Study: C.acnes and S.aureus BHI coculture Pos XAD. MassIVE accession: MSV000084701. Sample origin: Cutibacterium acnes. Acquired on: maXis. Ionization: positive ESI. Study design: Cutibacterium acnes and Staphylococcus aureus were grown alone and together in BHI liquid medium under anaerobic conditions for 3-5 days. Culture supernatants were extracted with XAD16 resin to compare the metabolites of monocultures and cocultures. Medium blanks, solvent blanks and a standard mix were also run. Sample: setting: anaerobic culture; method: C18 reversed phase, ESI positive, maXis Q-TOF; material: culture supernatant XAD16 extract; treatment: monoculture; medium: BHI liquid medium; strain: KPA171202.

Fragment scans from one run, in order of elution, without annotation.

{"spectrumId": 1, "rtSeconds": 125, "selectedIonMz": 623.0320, "peak_list": [[287.9450, 6], [289.9427, 7], [329.9571, 4], [331.9515, 11], [333.9468, 4], [349.9631, 4], [351.9591, 12], [353.9513, 5], [373.9633, 6], [393.9687, 21], [395.9673, 6], [413.9763, 15], [415.9708, 17], [455.9859, 22], [457.9847, 7], [475.9929, 20], [477.9879, 39], [478.9890, 5], [540.0051, 99], [541.0085, 13], [558.0157, 32], [623.0317, 100]]}

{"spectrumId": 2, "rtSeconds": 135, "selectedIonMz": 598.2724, "peak_list": [[141.0643, 19], [147.0750, 15], [159.0753, 44], [171.0762, 20], [187.0698, 31], [227.1004, 19], [240.1356, 17], [244.1283, 100], [245.1287, 9], [262.1030, 10], [301.1512, 11], [321.1924, 9], [329.1555, 16], [414.1986, 52], [415.2050, 9], [430.2290, 43], [431.2327, 13], [446.1873, 10], [454.2262, 10], [511.2507, 25], [515.2190, 34], [598.2811, 25]]}

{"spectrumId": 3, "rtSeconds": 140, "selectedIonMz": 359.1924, "peak_list": [[113.0733, 3], [129.1012, 9], [130.0503, 3], [136.0735, 5], [139.0868, 3], [141.1019, 3], [143.0820, 3], [143.1180, 14], [148.0582, 3], [159.1001, 2], [169.0595, 2], [169.0971, 3], [171.0764, 3], [183.1491, 38], [184.1554, 3], [189.0864, 100], [190.0892, 11], [197.1025, 3], [211.1445, 6], [231.0975, 2], [260.1938, 4], [261.1437, 5]]}

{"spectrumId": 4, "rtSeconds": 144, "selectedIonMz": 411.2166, "peak_list": [[127.0857, 11], [139.0885, 4], [155.0805, 12], [171.0739, 6], [187.1069, 100], [188.1102, 11], [219.1341, 11], [228.1345, 9], [233.1327, 13], [244.1289, 8], [268.1253, 5], [283.1877, 4], [294.1572, 7], [311.1816, 17], [323.1833, 4], [340.2083, 9], [357.1751, 6], [363.1770, 4], [368.2036, 20], [369.2039, 5], [380.2023, 4], [411.2180, 4]]}

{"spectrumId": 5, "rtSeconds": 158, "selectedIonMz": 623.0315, "peak_list": [[287.9491, 4], [289.9438, 8], [290.9276, 4], [291.9376, 4], [329.9572, 4], [331.9541, 10], [349.9654, 4], [351.9587, 6], [353.9549, 4], [373.9646, 4], [393.9695, 19], [413.9753, 14], [415.9726, 10], [455.9863, 18], [457.9841, 6], [475.9923, 17], [477.9879, 33], [478.9842, 4], [540.0046, 93], [541.0078, 11], [558.0172, 27], [623.0313, 100]]}

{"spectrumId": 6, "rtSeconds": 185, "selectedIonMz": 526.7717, "peak_list": [[110.0716, 18], [129.1015, 8], [166.0537, 11], [171.0770, 5], [178.1329, 8], [181.0972, 5], [203.1030, 100], [204.1063, 12], [223.1548, 32], [226.1152, 6], [240.1361, 6], [244.1633, 14], [251.1487, 19], [260.1210, 5], [279.1320, 6], [280.1381, 6], [341.2181, 45], [342.2208, 11], [361.1963, 10], [379.2028, 9], [501.2232, 5], [526.7700, 6]]}

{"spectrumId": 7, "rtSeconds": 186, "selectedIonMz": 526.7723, "peak_list": [[110.0709, 11], [129.1035, 8], [155.0796, 4], [166.0529, 5], [171.0773, 4], [178.1329, 5], [181.0971, 4], [203.1020, 100], [204.1048, 10], [223.1540, 32], [226.1193, 5], [240.1328, 5], [242.1466, 6], [244.1658, 13], [251.1514, 18], [268.1289, 4], [279.1355, 4], [341.2177, 42], [342.2198, 7], [361.1995, 14], [362.1864, 5], [449.2077, 4]]}

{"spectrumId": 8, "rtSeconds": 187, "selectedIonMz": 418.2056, "peak_list": [[110.0717, 13], [129.1019, 24], [145.0961, 22], [169.0984, 19], [171.0770, 15], [173.0925, 85], [185.0944, 32], [187.0689, 20], [197.1052, 17], [203.1030, 28], [209.0914, 25], [240.1454, 15], [244.1305, 14], [251.1089, 17], [260.1223, 14], [268.1375, 26], [269.1252, 18], [286.1515, 100], [287.1499, 15], [289.0684, 24], [313.1980, 20], [388.1807, 18]]}

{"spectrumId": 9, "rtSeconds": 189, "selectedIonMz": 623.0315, "peak_list": [[248.9804, 4], [289.9418, 7], [290.9274, 5], [309.9492, 4], [311.9457, 5], [331.9533, 10], [333.9475, 5], [351.9588, 11], [393.9697, 22], [411.9827, 5], [413.9760, 16], [415.9732, 15], [455.9864, 18], [457.9821, 7], [475.9947, 22], [477.9879, 42], [540.0056, 100], [541.0070, 12], [558.0162, 34], [559.0281, 5], [623.0321, 98]]}

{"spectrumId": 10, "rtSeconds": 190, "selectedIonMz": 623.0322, "peak_list": [[245.9355, 3], [269.9358, 5], [289.9399, 8], [290.9271, 6], [291.9425, 4], [331.9542, 9], [351.9612, 8], [391.9716, 4], [393.9679, 17], [413.9768, 13], [415.9704, 12], [455.9865, 19], [457.9860, 6], [475.9913, 19], [477.9902, 36], [478.9927, 4], [540.0062, 94], [541.0070, 10], [558.0153, 28], [559.0189, 5], [620.3137, 3], [623.0324, 100]]}

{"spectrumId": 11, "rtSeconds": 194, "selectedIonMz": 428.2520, "peak_list": [[110.0715, 35], [127.0871, 15], [129.1016, 34], [130.0480, 17], [147.0750, 18], [155.0819, 26], [171.0792, 13], [175.1174, 8], [183.1473, 30], [187.1047, 9], [189.0867, 14], [211.1420, 9], [215.1371, 8], [227.1041, 30], [231.1241, 100], [232.1286, 11], [235.1184, 14], [244.1273, 37], [266.1244, 14], [266.1606, 21], [374.1990, 20], [428.2520, 17]]}

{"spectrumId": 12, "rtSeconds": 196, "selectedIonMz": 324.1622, "peak_list": [[110.0717, 5], [112.0861, 4], [120.0806, 5], [129.1035, 5], [175.1169, 3], [178.0892, 4], [183.1485, 8], [195.0764, 3], [200.1516, 9], [210.0898, 7], [213.0856, 8], [227.1119, 4], [229.1547, 10], [231.1237, 7], [244.1400, 3], [254.1229, 4], [255.1089, 6], [269.1268, 4], [271.1505, 7], [272.1345, 100], [273.1369, 13], [292.1640, 3]]}

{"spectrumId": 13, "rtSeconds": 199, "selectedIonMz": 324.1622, "peak_list": [[112.0868, 4], [155.0874, 3], [164.0922, 3], [169.0851, 3], [174.1344, 3], [178.0894, 8], [183.1240, 3], [183.1483, 7], [195.0764, 3], [200.1495, 10], [210.0890, 9], [213.0861, 8], [227.1123, 3], [229.1535, 9], [244.1396, 3], [254.1230, 3], [255.1085, 6], [269.1600, 5], [271.1502, 6], [272.1344, 100], [273.1371, 12], [292.1629, 5]]}

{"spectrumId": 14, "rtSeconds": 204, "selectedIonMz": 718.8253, "peak_list": [[127.0858, 6], [155.0791, 7], [171.0748, 21], [244.1282, 35], [300.1187, 27], [414.1964, 19], [415.1453, 17], [415.1985, 7], [428.1794, 11], [462.2154, 11], [511.2475, 17], [628.2671, 10], [646.2850, 6], [654.7949, 100], [655.2948, 67], [655.8011, 26], [656.2983, 10], [681.3174, 20], [715.8602, 14], [716.3659, 14], [716.8653, 12], [718.8270, 53]]}

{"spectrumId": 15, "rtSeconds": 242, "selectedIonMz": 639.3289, "peak_list": [[171.0764, 9], [183.1493, 9], [217.1180, 6], [244.1292, 4], [258.1449, 8], [268.1285, 4], [286.1389, 6], [314.1705, 17], [353.2177, 11], [381.2120, 7], [411.7274, 21], [412.2287, 9], [438.2332, 5], [440.2390, 5], [496.7624, 100], [497.2637, 56], [497.7647, 17], [555.2884, 16], [556.2916, 4], [612.3105, 31], [613.3130, 9], [639.3304, 10]]}

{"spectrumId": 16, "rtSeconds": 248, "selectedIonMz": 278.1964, "peak_list": [[110.0714, 3], [120.0811, 18], [121.0846, 3], [129.1018, 76], [130.1052, 6], [132.1013, 3], [181.1338, 5], [183.1482, 13], [186.0907, 3], [200.1756, 3], [210.1597, 19], [211.1447, 5], [226.1545, 3], [228.1698, 33], [229.1538, 100], [230.1573, 15], [231.1120, 10], [238.1542, 6], [254.1491, 13], [256.1649, 28], [257.1682, 5], [259.1060, 4]]}

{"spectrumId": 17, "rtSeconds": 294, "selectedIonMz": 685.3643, "peak_list": [[155.0804, 3], [169.1331, 7], [183.1487, 5], [197.1280, 21], [212.1026, 4], [213.1223, 4], [217.1329, 12], [229.1540, 57], [230.1564, 7], [245.1133, 38], [246.1167, 5], [250.1176, 5], [265.1293, 5], [293.1234, 7], [294.1804, 7], [369.1919, 5], [412.1992, 4], [441.2467, 4], [489.2344, 8], [572.2831, 11], [573.2852, 4], [685.3668, 100]]}

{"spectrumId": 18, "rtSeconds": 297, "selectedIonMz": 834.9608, "peak_list": [[136.0757, 26], [181.0967, 18], [197.1282, 10], [229.1538, 68], [230.1137, 12], [292.1285, 64], [293.1312, 11], [377.1820, 12], [421.1705, 65], [422.1736, 16], [428.2120, 9], [430.2072, 11], [617.2936, 13], [624.8790, 32], [625.3797, 21], [625.8797, 8], [686.3956, 8], [689.4014, 10], [689.9011, 9], [730.3749, 22], [790.4146, 10], [834.9610, 100]]}

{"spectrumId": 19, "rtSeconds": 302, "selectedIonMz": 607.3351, "peak_list": [[133.0609, 4], [136.0755, 8], [155.0812, 5], [183.1481, 8], [185.1644, 10], [213.0865, 12], [213.1590, 13], [217.1329, 7], [230.1130, 100], [231.1164, 11], [245.1279, 7], [252.1339, 6], [261.1231, 3], [337.2226, 21], [338.2265, 5], [365.2177, 18], [366.2213, 3], [376.2223, 4], [399.2023, 5], [408.1907, 3], [581.3446, 4], [594.3249, 7]]}

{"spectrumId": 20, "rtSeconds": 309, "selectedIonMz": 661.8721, "peak_list": [[155.0820, 10], [183.1490, 12], [211.1449, 16], [227.1012, 8], [229.1533, 60], [230.1122, 20], [230.1569, 8], [244.1290, 29], [245.1124, 100], [246.1150, 11], [263.1381, 8], [286.1744, 15], [320.1606, 32], [326.2053, 9], [342.1799, 9], [383.2283, 44], [384.2272, 12], [397.2432, 13], [430.2301, 8], [455.2649, 9], [496.3135, 15], [583.3256, 16]]}

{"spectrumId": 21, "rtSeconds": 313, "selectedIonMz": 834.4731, "peak_list": [[215.1371, 8], [227.1014, 19], [229.1534, 12], [230.1121, 29], [244.1291, 12], [245.1140, 8], [296.1969, 11], [331.1605, 22], [344.1804, 100], [345.1837, 15], [395.2653, 11], [397.2419, 7], [496.3120, 8], [583.3235, 28], [584.3274, 8], [604.3170, 9], [626.3509, 16], [627.3551, 7], [707.4091, 25], [708.4063, 11], [725.4194, 61], [726.4211, 23]]}

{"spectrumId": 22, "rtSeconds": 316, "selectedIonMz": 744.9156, "peak_list": [[169.1334, 40], [197.1275, 11], [211.1436, 5], [229.1541, 100], [230.1566, 12], [338.1339, 28], [339.1357, 5], [409.2084, 37], [410.2129, 9], [420.2236, 6], [437.2020, 60], [438.2058, 14], [526.8182, 7], [527.3174, 5], [530.2975, 4], [550.2855, 18], [551.2896, 7], [607.3084, 12], [624.8784, 11], [625.3773, 9], [686.3973, 12], [687.4020, 5]]}

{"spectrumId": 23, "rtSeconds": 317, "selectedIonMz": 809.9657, "peak_list": [[195.1124, 1], [197.1277, 1], [200.1391, 3], [215.1384, 1], [228.1333, 2], [229.1529, 1], [263.1383, 14], [264.1418, 2], [308.1973, 1], [360.1909, 100], [361.1939, 23], [362.1959, 3], [409.2446, 1], [459.2603, 4], [537.3038, 1], [555.3120, 2], [638.3501, 3], [639.3522, 1], [764.4344, 1]]}

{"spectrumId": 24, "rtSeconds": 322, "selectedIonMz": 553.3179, "peak_list": [[116.0687, 5], [183.1468, 7], [195.1135, 6], [200.1402, 5], [211.1450, 6], [215.1382, 100], [216.1428, 13], [226.1543, 33], [229.1538, 12], [230.1125, 8], [244.1294, 5], [254.1501, 11], [290.1167, 10], [307.1422, 6], [308.1964, 17], [316.1872, 8], [326.2063, 11], [391.2335, 7], [409.2435, 9], [410.2438, 4], [519.2924, 5], [537.3002, 7]]}

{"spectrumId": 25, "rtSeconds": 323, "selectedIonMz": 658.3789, "peak_list": [[155.0808, 11], [211.1434, 6], [217.1328, 5], [229.1539, 100], [230.1577, 12], [245.1128, 68], [246.1169, 7], [302.1490, 9], [332.1441, 8], [342.1809, 12], [376.2213, 10], [399.2009, 5], [427.2706, 5], [455.2632, 11], [456.2652, 4], [472.2914, 5], [530.2966, 38], [531.3002, 12], [583.3234, 24], [584.3253, 8], [638.3508, 5], [655.3875, 6]]}

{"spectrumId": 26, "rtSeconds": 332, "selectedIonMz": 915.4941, "peak_list": [[217.1322, 8], [229.1542, 27], [230.1572, 4], [245.1191, 12], [261.1590, 16], [274.0901, 5], [286.1757, 10], [289.1537, 34], [290.1560, 7], [344.1830, 3], [383.2276, 100], [384.2317, 21], [386.2073, 13], [387.2085, 4], [399.2033, 9], [505.2807, 4], [533.2758, 10], [534.2805, 4], [583.3235, 5], [627.3500, 26], [628.3531, 10], [915.4985, 8]]}

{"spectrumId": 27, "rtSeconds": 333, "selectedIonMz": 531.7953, "peak_list": [[112.1127, 9], [162.0923, 6], [169.1328, 10], [183.1113, 19], [183.1485, 6], [197.1260, 8], [211.1433, 8], [215.1385, 100], [216.1402, 10], [229.1537, 63], [230.1113, 6], [230.1561, 8], [272.1600, 9], [275.1746, 30], [276.1750, 6], [284.1212, 6], [303.1724, 5], [308.1960, 10], [312.1909, 6], [391.2314, 7], [409.2432, 11], [426.2691, 6]]}

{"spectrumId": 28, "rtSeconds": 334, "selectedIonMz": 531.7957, "peak_list": [[112.1121, 6], [162.0916, 5], [169.1320, 4], [183.1112, 15], [183.1489, 7], [195.1117, 6], [197.1287, 4], [211.1080, 5], [215.1380, 100], [216.1407, 11], [229.1540, 71], [230.1135, 4], [230.1587, 11], [244.1293, 7], [272.1583, 7], [275.1740, 29], [276.1772, 6], [308.1938, 9], [391.2337, 7], [409.2427, 9], [440.2506, 4], [519.2887, 5]]}

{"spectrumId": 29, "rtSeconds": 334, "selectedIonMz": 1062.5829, "peak_list": [[215.1386, 21], [230.1152, 10], [244.1284, 11], [245.1128, 17], [308.1951, 14], [316.1870, 11], [391.2314, 11], [409.2415, 26], [519.2920, 20], [537.3044, 30], [538.3028, 9], [594.3276, 8], [619.3458, 9], [620.3417, 15], [638.3497, 100], [639.3555, 29], [834.4708, 9], [848.4526, 34], [849.4507, 19], [852.4810, 91], [853.4859, 35], [854.4858, 12]]}

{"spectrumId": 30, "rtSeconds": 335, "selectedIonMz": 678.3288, "peak_list": [[130.0640, 8], [183.1491, 6], [185.0914, 5], [199.0696, 18], [212.1023, 19], [229.1532, 100], [230.1570, 13], [244.1282, 34], [245.1133, 51], [246.1224, 8], [270.1080, 10], [296.1957, 6], [309.1442, 5], [341.1816, 5], [344.1805, 5], [440.2477, 23], [441.2535, 7], [516.2050, 6], [534.2196, 24], [535.2258, 5], [583.3218, 8], [647.3027, 13]]}

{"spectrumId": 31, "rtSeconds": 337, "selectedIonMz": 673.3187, "peak_list": [[130.0497, 2], [147.0754, 14], [148.0762, 1], [183.1481, 1], [197.1265, 2], [226.1173, 2], [227.1018, 7], [229.1539, 3], [230.1134, 1], [233.1259, 2], [239.1407, 1], [244.1280, 100], [245.1295, 12], [246.1358, 1], [261.1252, 1], [267.1327, 25], [268.1350, 4], [341.1798, 1], [402.2001, 1], [407.1921, 1], [430.1983, 2], [670.4045, 2]]}

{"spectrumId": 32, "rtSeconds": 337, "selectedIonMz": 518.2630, "peak_list": [[98.0968, 23], [104.0536, 7], [136.0736, 5], [155.0820, 5], [162.0914, 36], [183.1493, 6], [185.1667, 11], [195.1499, 7], [197.1268, 13], [203.0834, 7], [213.0713, 9], [213.1589, 6], [229.1531, 100], [230.1566, 18], [231.0794, 37], [233.1653, 6], [261.1229, 6], [261.1581, 71], [262.1608, 10], [289.1545, 7], [316.1642, 14], [344.1603, 14]]}

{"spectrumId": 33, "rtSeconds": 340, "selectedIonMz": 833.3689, "peak_list": [[136.0764, 10], [183.1485, 8], [185.0902, 10], [197.1278, 10], [211.1441, 14], [215.1382, 20], [229.1537, 47], [230.1127, 10], [244.1292, 18], [245.1174, 12], [260.1231, 100], [261.1281, 16], [326.2064, 45], [327.2091, 11], [340.1494, 38], [341.1525, 12], [344.1783, 9], [360.1913, 21], [383.1906, 16], [396.1861, 9], [411.1873, 43], [574.2509, 8]]}

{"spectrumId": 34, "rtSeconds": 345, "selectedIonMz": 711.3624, "peak_list": [[195.1120, 7], [212.1385, 11], [226.1179, 9], [229.1538, 20], [244.1290, 7], [278.1475, 10], [296.1592, 7], [323.1704, 22], [331.1597, 23], [391.2338, 9], [419.2281, 8], [428.2131, 100], [429.2159, 23], [440.2482, 8], [526.2687, 8], [575.2827, 7], [599.3213, 14], [617.3320, 10], [673.3409, 21], [674.3401, 8], [698.3877, 17], [699.3871, 6]]}

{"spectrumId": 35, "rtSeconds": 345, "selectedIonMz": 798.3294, "peak_list": [[197.1273, 10], [203.1026, 7], [213.0865, 6], [225.1223, 10], [230.1127, 100], [231.1155, 17], [326.1702, 5], [329.1819, 8], [354.1646, 38], [355.1680, 8], [411.1866, 5], [439.2543, 26], [440.2578, 10], [459.1842, 15], [467.2491, 42], [468.2524, 16], [473.2755, 4], [566.3177, 14], [567.3204, 7], [711.2972, 5], [780.3195, 4], [798.3288, 89]]}

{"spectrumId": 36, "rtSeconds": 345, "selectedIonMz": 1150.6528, "peak_list": [[203.1010, 32], [225.1599, 12], [230.1142, 13], [245.1142, 10], [342.1800, 13], [344.1785, 18], [383.2305, 9], [411.1882, 22], [428.2104, 9], [455.2628, 22], [472.2386, 14], [527.2804, 11], [574.2488, 22], [583.3229, 100], [584.3276, 32], [585.3247, 8], [807.4733, 35], [808.4824, 16], [926.4980, 62], [927.5033, 37], [928.4969, 12], [1150.6520, 23]]}

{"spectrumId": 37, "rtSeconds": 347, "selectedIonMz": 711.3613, "peak_list": [[195.1123, 5], [212.1378, 8], [226.1172, 9], [229.1545, 22], [245.1136, 5], [278.1489, 7], [296.1612, 7], [323.1715, 20], [331.1594, 24], [391.2322, 8], [411.1866, 5], [419.2280, 8], [428.2126, 100], [429.2152, 24], [526.2686, 8], [575.2821, 7], [599.3188, 13], [617.3277, 9], [673.3391, 21], [674.3425, 8], [698.3868, 18], [699.3901, 7]]}

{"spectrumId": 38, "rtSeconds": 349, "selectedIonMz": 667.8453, "peak_list": [[120.0816, 6], [147.0758, 6], [166.0851, 4], [195.1129, 4], [209.0896, 6], [229.1530, 9], [244.1287, 55], [245.1314, 10], [268.1644, 4], [278.1489, 7], [294.1785, 4], [296.1595, 8], [341.1810, 100], [342.1845, 19], [391.2316, 6], [395.2290, 5], [419.2282, 5], [488.2505, 4], [526.2666, 7], [599.3184, 10], [600.3221, 4], [617.3310, 6]]}

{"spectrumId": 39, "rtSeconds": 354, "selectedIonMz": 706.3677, "peak_list": [[183.1477, 6], [213.0873, 8], [229.1537, 5], [230.1125, 100], [231.1156, 10], [245.1234, 6], [252.1340, 5], [312.1551, 10], [337.2213, 20], [338.2256, 4], [365.2177, 26], [366.2205, 5], [383.2272, 29], [384.2311, 5], [399.2000, 5], [411.2224, 42], [412.2251, 9], [574.2850, 13], [594.3243, 19], [595.3265, 6], [609.3384, 17], [610.3411, 7]]}

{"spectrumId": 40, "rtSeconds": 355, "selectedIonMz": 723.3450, "peak_list": [[146.0805, 5], [183.1482, 7], [212.1027, 22], [229.1540, 100], [230.1584, 12], [280.2009, 15], [289.1018, 18], [308.1955, 5], [343.1970, 6], [360.1402, 17], [379.1962, 12], [439.2903, 49], [440.2502, 35], [440.2912, 15], [441.2526, 7], [534.2184, 21], [535.2219, 6], [561.3367, 7], [589.3323, 7], [590.3357, 5], [647.3002, 8], [720.3630, 7]]}

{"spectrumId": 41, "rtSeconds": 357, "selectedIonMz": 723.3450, "peak_list": [[183.1458, 8], [211.1445, 6], [212.1036, 22], [229.1533, 100], [230.1124, 9], [230.1581, 10], [244.1293, 10], [245.1123, 7], [280.2020, 13], [289.1015, 16], [308.1932, 6], [330.1987, 10], [360.1382, 16], [379.1963, 11], [395.1938, 6], [439.2894, 34], [440.2494, 29], [440.2945, 12], [441.2549, 10], [534.2222, 15], [647.2963, 7], [720.3605, 15]]}

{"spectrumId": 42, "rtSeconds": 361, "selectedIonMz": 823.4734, "peak_list": [[215.1377, 7], [226.1552, 6], [229.1536, 6], [230.1121, 5], [244.1271, 4], [245.1147, 6], [254.1475, 5], [263.1378, 11], [272.1591, 2], [274.0914, 5], [308.1957, 3], [326.2036, 3], [344.1819, 5], [360.1909, 100], [361.1943, 21], [362.1952, 3], [383.2246, 3], [428.2155, 2], [440.2504, 3], [459.2604, 5], [583.3173, 2], [638.3497, 6]]}

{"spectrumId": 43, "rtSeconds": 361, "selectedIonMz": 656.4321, "peak_list": [[133.0848, 100], [147.1035, 13], [155.1000, 16], [166.0901, 12], [177.1124, 66], [183.1471, 18], [187.1053, 15], [211.1434, 21], [215.1337, 16], [217.1288, 15], [227.1024, 13], [229.1536, 78], [230.1142, 15], [244.1281, 42], [245.1132, 16], [247.1122, 13], [263.1414, 12], [302.1740, 20], [373.1409, 35], [444.1754, 27], [653.4072, 68], [654.4099, 39]]}

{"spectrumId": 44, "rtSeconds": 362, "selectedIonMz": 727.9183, "peak_list": [[169.1323, 11], [177.1125, 7], [183.1485, 7], [215.1384, 22], [227.1016, 10], [229.1537, 42], [230.1115, 22], [230.1555, 7], [244.1285, 100], [245.1177, 10], [272.1606, 8], [325.1380, 11], [338.1335, 8], [344.1791, 14], [384.2136, 7], [409.2069, 10], [437.2020, 17], [438.2179, 11], [440.2499, 17], [441.2486, 7], [466.3010, 8], [550.2867, 10]]}

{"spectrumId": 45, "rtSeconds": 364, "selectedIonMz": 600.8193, "peak_list": [[136.0746, 9], [155.0816, 11], [183.1483, 33], [211.1426, 36], [217.1325, 22], [229.1535, 83], [230.1570, 11], [245.1282, 21], [247.1181, 48], [248.1198, 7], [266.1495, 9], [275.1129, 44], [286.1769, 21], [312.1526, 18], [326.2044, 18], [360.1910, 13], [372.1647, 10], [383.2278, 100], [384.2315, 19], [399.1998, 10], [411.2222, 27], [412.2273, 8]]}

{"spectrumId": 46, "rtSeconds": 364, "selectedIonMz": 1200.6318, "peak_list": [[229.1534, 11], [245.1258, 2], [286.1765, 4], [383.2274, 100], [384.2306, 23], [385.2330, 4], [399.1997, 9], [408.1899, 4], [411.2224, 17], [412.2252, 3], [530.2946, 2], [546.2933, 2], [574.2875, 21], [575.2892, 6], [627.3486, 69], [628.3517, 26], [629.3550, 5], [671.3395, 4], [790.4133, 13], [791.4172, 7], [818.4111, 5], [819.4081, 2]]}

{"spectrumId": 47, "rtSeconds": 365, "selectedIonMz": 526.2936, "peak_list": [[98.0960, 5], [120.0810, 13], [195.1136, 7], [197.1644, 24], [209.0907, 5], [217.1333, 8], [225.1591, 18], [227.1027, 5], [229.1552, 5], [245.1123, 100], [246.1152, 7], [302.1506, 4], [314.1845, 5], [322.2109, 4], [342.1792, 34], [343.1837, 9], [358.2119, 5], [427.2690, 12], [428.2677, 5], [455.2644, 25], [456.2665, 7], [472.2909, 7]]}

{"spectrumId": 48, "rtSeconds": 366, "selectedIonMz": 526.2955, "peak_list": [[98.0957, 5], [120.0803, 9], [133.0863, 6], [159.0901, 4], [195.1113, 6], [197.1638, 24], [217.1320, 7], [225.1587, 14], [227.1017, 4], [233.1641, 3], [245.1133, 100], [246.1165, 13], [314.1856, 4], [342.1805, 34], [343.1845, 6], [355.1613, 3], [358.2136, 5], [427.2699, 12], [455.2657, 23], [456.2660, 8], [472.2916, 7], [486.2705, 4]]}

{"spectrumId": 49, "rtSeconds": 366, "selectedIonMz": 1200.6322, "peak_list": [[229.1532, 15], [245.1128, 4], [286.1729, 4], [344.1817, 3], [383.2281, 100], [384.2306, 19], [399.2014, 10], [408.1905, 3], [411.2227, 19], [412.2285, 4], [546.2921, 3], [574.2861, 19], [575.2933, 8], [583.3247, 3], [627.3491, 61], [628.3560, 24], [629.3557, 4], [671.3406, 3], [685.3844, 3], [790.4154, 13], [791.4161, 5], [818.4090, 4]]}

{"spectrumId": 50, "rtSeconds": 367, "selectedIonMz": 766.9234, "peak_list": [[169.1330, 24], [199.1065, 8], [227.1015, 25], [229.1544, 18], [310.1376, 17], [342.1802, 9], [344.1812, 100], [345.1835, 19], [360.1887, 7], [381.2126, 29], [409.2070, 81], [410.2113, 17], [455.2644, 16], [480.2798, 23], [508.2760, 97], [509.2795, 31], [520.3123, 12], [583.3229, 69], [584.3253, 24], [607.3444, 44], [608.3475, 15], [682.3905, 9]]}

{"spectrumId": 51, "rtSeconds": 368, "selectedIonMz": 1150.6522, "peak_list": [[225.1606, 9], [244.1304, 5], [245.1153, 6], [322.2111, 8], [342.1814, 10], [344.1804, 19], [455.2629, 29], [456.2652, 7], [472.2400, 15], [472.2947, 6], [555.3299, 5], [583.3234, 100], [584.3262, 37], [585.3267, 7], [679.4156, 6], [807.4775, 38], [808.4786, 18], [852.4766, 6], [926.5010, 78], [927.5048, 44], [928.5085, 13], [1150.6515, 24]]}

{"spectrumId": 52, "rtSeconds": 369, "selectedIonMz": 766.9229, "peak_list": [[169.1330, 20], [197.1280, 7], [227.1018, 26], [229.1539, 11], [310.1392, 15], [342.1795, 8], [344.1806, 96], [345.1835, 13], [381.2115, 31], [409.2057, 73], [410.2117, 18], [455.2632, 14], [480.2799, 23], [481.2830, 7], [508.2756, 100], [509.2806, 32], [555.3282, 8], [583.3224, 65], [584.3257, 24], [607.3424, 37], [608.3481, 13], [682.3958, 11]]}

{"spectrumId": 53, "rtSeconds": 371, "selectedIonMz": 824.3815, "peak_list": [[212.1019, 16], [217.0829, 9], [229.1536, 100], [230.1569, 13], [245.1146, 5], [275.1013, 8], [288.1186, 9], [376.1491, 13], [440.2484, 58], [441.2521, 13], [445.1697, 5], [473.1660, 19], [474.1701, 5], [491.1758, 61], [492.1785, 17], [516.2100, 7], [534.2193, 26], [535.2214, 6], [562.2154, 39], [563.2161, 10], [647.3030, 18], [648.3019, 8]]}

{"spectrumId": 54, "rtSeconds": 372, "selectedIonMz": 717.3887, "peak_list": [[169.1329, 13], [197.1275, 5], [229.1538, 12], [245.1122, 100], [246.1145, 11], [310.1390, 12], [342.1796, 9], [355.1600, 5], [381.2104, 19], [409.2068, 44], [410.2105, 10], [455.2628, 13], [472.2899, 6], [480.2790, 12], [508.2759, 41], [509.2776, 12], [555.3278, 7], [583.3231, 44], [584.3248, 15], [607.3436, 12], [608.3455, 5], [682.3910, 7]]}

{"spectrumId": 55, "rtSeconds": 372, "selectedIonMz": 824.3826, "peak_list": [[212.1018, 22], [217.0811, 10], [229.1538, 100], [230.1570, 11], [244.1294, 6], [275.1025, 6], [288.1188, 10], [343.1961, 7], [344.1798, 6], [376.1483, 11], [440.2493, 64], [441.2518, 13], [445.1705, 5], [473.1652, 20], [491.1748, 68], [492.1803, 20], [516.2067, 9], [534.2169, 28], [535.2201, 7], [562.2137, 41], [563.2161, 12], [647.3029, 18]]}

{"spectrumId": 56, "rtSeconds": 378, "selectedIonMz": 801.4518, "peak_list": [[133.0840, 10], [147.1012, 5], [166.0874, 5], [177.1104, 12], [197.1270, 5], [213.1241, 5], [215.1368, 7], [229.1555, 17], [230.1112, 5], [244.1297, 8], [245.1139, 10], [263.1395, 21], [326.2098, 6], [344.1782, 10], [360.1902, 100], [361.1947, 22], [375.1346, 10], [409.2417, 7], [489.2187, 5], [527.2862, 7], [638.3546, 9], [799.4984, 22]]}

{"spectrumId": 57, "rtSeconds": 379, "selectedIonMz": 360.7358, "peak_list": [[120.0780, 7], [140.1400, 17], [147.0730, 15], [154.1583, 30], [170.0586, 38], [171.1175, 7], [184.0720, 8], [188.0660, 9], [188.1444, 11], [204.1026, 8], [215.0749, 7], [226.1205, 8], [227.1004, 23], [229.1011, 8], [244.1298, 29], [245.0746, 9], [250.1078, 12], [253.2273, 100], [254.2295, 21], [281.2209, 74], [282.2216, 8], [359.1111, 7]]}

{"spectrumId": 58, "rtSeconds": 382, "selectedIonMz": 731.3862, "peak_list": [[133.0867, 14], [169.1322, 18], [177.1133, 15], [227.1024, 14], [229.1541, 47], [230.1138, 12], [244.1293, 16], [245.1133, 100], [246.1143, 12], [263.1381, 12], [338.1308, 13], [342.1764, 13], [344.1815, 20], [384.2138, 10], [409.2072, 13], [437.1996, 28], [440.2466, 13], [455.2597, 17], [536.2736, 31], [537.2853, 9], [583.3259, 33], [584.3281, 19]]}

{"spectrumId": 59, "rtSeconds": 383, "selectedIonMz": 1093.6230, "peak_list": [[229.1538, 18], [230.1133, 8], [245.1114, 21], [261.1225, 9], [326.2069, 10], [344.1806, 100], [345.1829, 16], [376.1855, 28], [377.1891, 9], [440.2503, 17], [472.2329, 10], [583.3195, 32], [584.3268, 9], [601.2592, 16], [638.3527, 12], [714.3513, 14], [715.3509, 13], [848.4559, 10], [926.5035, 24], [927.5051, 15], [1032.6085, 13], [1090.5486, 16]]}

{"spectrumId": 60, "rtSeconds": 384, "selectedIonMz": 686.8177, "peak_list": [[133.0855, 10], [167.0804, 12], [177.1099, 10], [185.0914, 13], [212.1013, 22], [215.1388, 14], [229.1539, 100], [230.1556, 10], [244.1279, 11], [245.1135, 63], [246.1156, 11], [342.1788, 11], [353.2282, 29], [360.1904, 13], [406.1922, 16], [440.2495, 26], [453.1591, 13], [455.2650, 11], [534.2194, 15], [583.3213, 25], [600.2296, 12], [638.3463, 11]]}
